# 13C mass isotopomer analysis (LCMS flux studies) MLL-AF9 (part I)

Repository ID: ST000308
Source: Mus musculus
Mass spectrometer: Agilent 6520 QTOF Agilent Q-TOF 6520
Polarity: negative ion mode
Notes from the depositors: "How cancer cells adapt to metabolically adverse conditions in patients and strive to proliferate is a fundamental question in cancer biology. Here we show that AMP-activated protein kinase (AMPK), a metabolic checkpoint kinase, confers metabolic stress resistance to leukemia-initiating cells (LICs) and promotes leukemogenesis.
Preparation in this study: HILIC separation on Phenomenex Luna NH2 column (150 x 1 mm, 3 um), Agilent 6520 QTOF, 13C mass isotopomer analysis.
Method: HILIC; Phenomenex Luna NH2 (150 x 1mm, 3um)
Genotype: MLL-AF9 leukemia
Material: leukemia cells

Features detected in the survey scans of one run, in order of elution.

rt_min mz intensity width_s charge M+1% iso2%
4.12 289.058 2.3e3 21 - - -
4.12 864.560 1.5e3 14 1 61 -
4.12 187.132 1.5e3 25 - - -
4.12 365.116 1.4e3 22 - - -
4.13 851.530 2.2e3 31 1 59 -
4.13 360.120 1.5e3 43 - - -
4.13 261.055 1.3e3 29 - - -
4.13 441.320 1.2e3 31 - - -
4.15 463.350 3.0e3 39 - - -
4.15 690.635 1.3e3 82 - - -
4.17 368.358 1.5e3 33 - - -
4.18 877.542 2.2e3 38 1 59 -
4.18 841.541 2.1e3 63 - - -
4.18 271.150 2.0e3 14 - - -
4.18 138.019 1.8e3 25 - - -
4.18 465.337 1.5e3 15 - - -
4.18 742.524 1.4e3 9 1 60 57
4.20 253.141 2.0e3 26 - - -
4.20 674.508 1.9e3 29 - - -
4.20 794.309 1.3e3 48 - - -
4.20 313.179 1.2e3 17 - - -
4.22 799.546 4.2e3 34 - - -
4.22 848.480 1.2e3 22 - - -
4.23 716.500 1.4e3 4 - - -
4.25 173.117 2.9e3 31 - - -
4.25 403.330 1.2e3 18 - - -
4.27 199.169 1.5e3 9 - - -
4.27 839.533 1.3e3 12 - - -
4.27 856.508 1.2e3 28 - - -
4.28 467.159 3.2e3 14 - - -
4.28 800.549 2.6e3 33 - - -
4.28 756.521 1.5e3 30 - - -
4.28 553.192 1.2e3 66 - - -
4.30 479.173 4.6e3 72 - - -
4.30 762.555 2.5e3 13 - - -
4.30 287.100 1.2e3 26 - - -
4.32 660.560 3.2e3 66 - - -
4.32 855.506 2.2e3 29 - - -
4.32 326.034 1.4e3 42 - - -
4.32 780.510 1.3e3 6 - - -
4.32 272.104 1.3e3 11 - - -
4.32 853.537 1.2e3 38 1 53 -
4.33 806.494 3.3e3 26 - - -
4.33 631.503 1.6e3 47 - - -
4.33 365.254 1.4e3 18 - - -
4.35 659.198 2.9e3 56 1 62 -
4.35 221.081 1.8e3 24 - - -
4.35 621.291 1.6e3 76 - - -
4.37 345.100 3.0e3 13 - - -
4.37 451.162 1.4e3 66 - - -
4.37 349.075 1.2e3 8 - - -
4.38 903.558 2.4e3 39 1 54 -
4.38 408.156 1.4e3 58 - - -
4.38 864.574 1.3e3 15 - - -
4.40 779.477 2.7e3 25 - - -
4.40 780.495 2.0e3 12 - - -
4.40 171.012 1.4e3 21 - - -
4.40 527.144 1.4e3 47 - - -
4.40 207.011 1.3e3 21 - - -
4.42 359.116 4.6e3 62 - - -
4.42 286.100 2.1e3 50 - - -
4.42 880.561 2.0e3 39 - - -
4.43 213.148 1.5e3 24 - - -
4.43 539.140 1.4e3 41 - - -
4.45 661.542 3.0e3 53 - - -
4.45 347.094 1.3e3 11 - - -
4.45 326.038 1.2e3 7 - - -
4.47 879.558 3.8e3 38 - - -
4.47 831.503 2.8e3 38 1 59 -
4.48 716.515 1.4e3 13 - - -
4.50 544.448 3.1e3 68 - - -
4.50 793.308 1.9e3 69 - - -
4.50 719.218 1.8e3 50 1 61 -
4.52 526.145 2.5e3 47 - - -
4.52 480.174 2.0e3 44 - - -
4.52 117.033 1.7e3 21 - - -
4.53 881.525 4.1e3 41 - - -
4.53 243.190 1.5e3 19 - - -
4.55 345.098 2.8e3 29 - - -
4.55 719.214 1.4e3 14 - - -
4.55 336.091 1.3e3 24 - - -
4.55 401.050 1.2e3 22 - - -
4.57 74.007 3.9e3 23 - - -
4.57 667.187 1.5e3 21 1 59 -
4.57 117.034 1.3e3 13 - - -
4.58 159.102 1.9e3 24 - - -
4.58 493.339 1.4e3 30 - - -
4.60 882.525 2.4e3 41 - - -
4.60 907.538 2.2e3 29 1 59 -
4.60 905.571 1.4e3 48 1 56 -
4.62 271.152 1.8e3 10 - - -
4.62 780.512 1.5e3 13 - - -
4.62 662.549 1.4e3 30 - - -
4.63 147.045 2.5e3 8 - - -
4.63 768.548 1.6e3 8 - - -
4.65 467.164 2.6e3 10 - - -
4.65 501.414 2.5e3 48 - - -
4.65 321.074 2.5e3 79 1 32 42
4.65 129.054 1.3e3 22 - - -
4.65 545.451 1.3e3 65 - - -
